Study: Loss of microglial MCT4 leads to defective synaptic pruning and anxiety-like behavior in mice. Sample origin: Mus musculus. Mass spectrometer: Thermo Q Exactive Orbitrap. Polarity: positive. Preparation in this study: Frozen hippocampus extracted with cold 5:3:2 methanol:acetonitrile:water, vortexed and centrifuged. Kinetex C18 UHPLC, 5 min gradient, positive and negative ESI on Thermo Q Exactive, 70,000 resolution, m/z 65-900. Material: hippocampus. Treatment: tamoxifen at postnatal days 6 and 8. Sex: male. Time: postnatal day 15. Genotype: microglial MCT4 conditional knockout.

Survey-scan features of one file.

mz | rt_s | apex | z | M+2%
90.526 | 80 | 1.3e7 | - | -
102.034 | 80 | 1.4e7 | - | -
141.959 | 80 | 6.1e6 | - | -
159.969 | 80 | 3.7e6 | - | -
143.997 | 80 | 1.8e6 | - | -
89.507 | 82 | 3.7e6 | - | -
79.018 | 82 | 3.0e6 | - | -
141.959 | 82 | 7.1e6 | - | -
120.024 | 82 | 1.1e6 | - | -
159.969 | 83 | 4.3e6 | - | -
70.013 | 83 | 1.4e6 | - | -
89.507 | 84 | 3.4e6 | - | -
88.023 | 84 | 1.0e6 | - | -
99.531 | 85 | 2.8e6 | - | -
81.521 | 85 | 2.9e6 | - | -
70.013 | 85 | 1.4e6 | - | -
113.964 | 86 | 1.7e7 | - | -
89.507 | 86 | 3.7e6 | - | -
98.512 | 86 | 1.9e7 | - | -
70.013 | 87 | 1.4e6 | - | -
113.964 | 89 | 2.0e7 | 1 | -
131.974 | 89 | 7.5e6 | 1 | 1
159.969 | 89 | 3.9e6 | - | -
143.997 | 89 | 2.1e6 | - | -
111.968 | 89 | 1.0e6 | - | -
81.521 | 89 | 3.1e6 | - | -
102.034 | 90 | 1.5e7 | - | -
99.014 | 91 | 1.3e6 | - | -
90.526 | 91 | 1.1e7 | - | -
89.507 | 92 | 4.4e6 | - | -
143.997 | 92 | 2.0e6 | - | -
111.039 | 92 | 1.9e6 | - | -
83.060 | 92 | 1.2e7 | - | -
102.034 | 92 | 1.4e7 | 1 | -
98.512 | 93 | 2.1e7 | - | -
89.507 | 94 | 4.6e6 | - | -
159.969 | 94 | 3.5e6 | - | -
158.962 | 94 | 1.4e6 | - | -
79.018 | 94 | 2.0e6 | - | -
83.060 | 95 | 9.9e6 | - | -
98.512 | 95 | 2.0e7 | - | -
81.521 | 96 | 2.5e6 | - | -
102.034 | 97 | 1.2e7 | - | -
83.060 | 97 | 1.2e7 | - | -
90.526 | 98 | 8.7e6 | 1 | -
220.118 | 98 | 7.7e5 | 1 | -
89.507 | 98 | 4.4e6 | - | -
70.013 | 99 | 8.2e5 | - | -
81.521 | 99 | 2.2e6 | - | -
90.526 | 100 | 7.4e6 | - | -
194.118 | 100 | 2.5e6 | 1 | -
98.512 | 101 | 2.0e7 | - | -
170.097 | 101 | 1.3e6 | - | -
94.045 | 102 | 1.7e6 | - | -
298.097 | 102 | 2.5e6 | - | -
232.155 | 102 | 1.1e6 | 1 | -
102.034 | 103 | 1.8e7 | 1 | -
153.139 | 103 | 3.3e6 | 1 | -
81.521 | 103 | 2.6e6 | - | -
239.149 | 103 | 7.6e5 | - | -
182.985 | 103 | 1.5e7 | 1 | -
188.071 | 103 | 1.5e7 | 1 | -
205.097 | 103 | 1.3e7 | 1 | -
76.039 | 103 | 2.0e6 | - | -
146.060 | 103 | 9.4e5 | - | -
139.988 | 103 | 9.1e5 | - | -
180.990 | 103 | 8.7e5 | - | -
150.128 | 103 | 8.2e5 | 1 | -
89.507 | 103 | 7.1e6 | - | -
137.988 | 103 | 1.1e6 | - | -
102.034 | 104 | 2.1e7 | - | -
89.507 | 104 | 8.0e6 | - | -
111.039 | 104 | 2.4e6 | - | -
246.170 | 104 | 1.3e6 | - | -
112.018 | 105 | 1.3e6 | - | -
154.990 | 105 | 4.9e7 | 1 | 2
139.018 | 105 | 6.2e6 | 1 | -
130.159 | 105 | 3.2e6 | - | -
152.995 | 105 | 3.1e6 | - | -
138.996 | 105 | 1.3e6 | - | -
210.135 | 105 | 9.7e5 | - | -
155.991 | 106 | 8.3e5 | - | -
122.547 | 106 | 4.8e6 | - | -
83.060 | 106 | 7.1e7 | - | -
110.020 | 107 | 7.8e7 | 1 | -
89.507 | 107 | 8.3e6 | - | -
110.522 | 107 | 6.2e6 | - | -
109.023 | 107 | 5.3e6 | 1 | 63
111.519 | 107 | 1.4e6 | 1 | -
109.522 | 107 | 1.0e6 | - | -
110.519 | 107 | 9.0e5 | - | -
69.045 | 107 | 7.6e5 | - | -
201.160 | 107 | 3.8e6 | 1 | -
83.060 | 108 | 7.9e7 | - | -
321.131 | 109 | 1.7e6 | 1 | -
299.149 | 109 | 1.5e6 | 1 | -
135.081 | 109 | 1.3e6 | 1 | -
196.017 | 109 | 5.4e6 | 1 | -
122.547 | 109 | 4.6e6 | - | -
144.982 | 109 | 1.3e6 | 1 | -
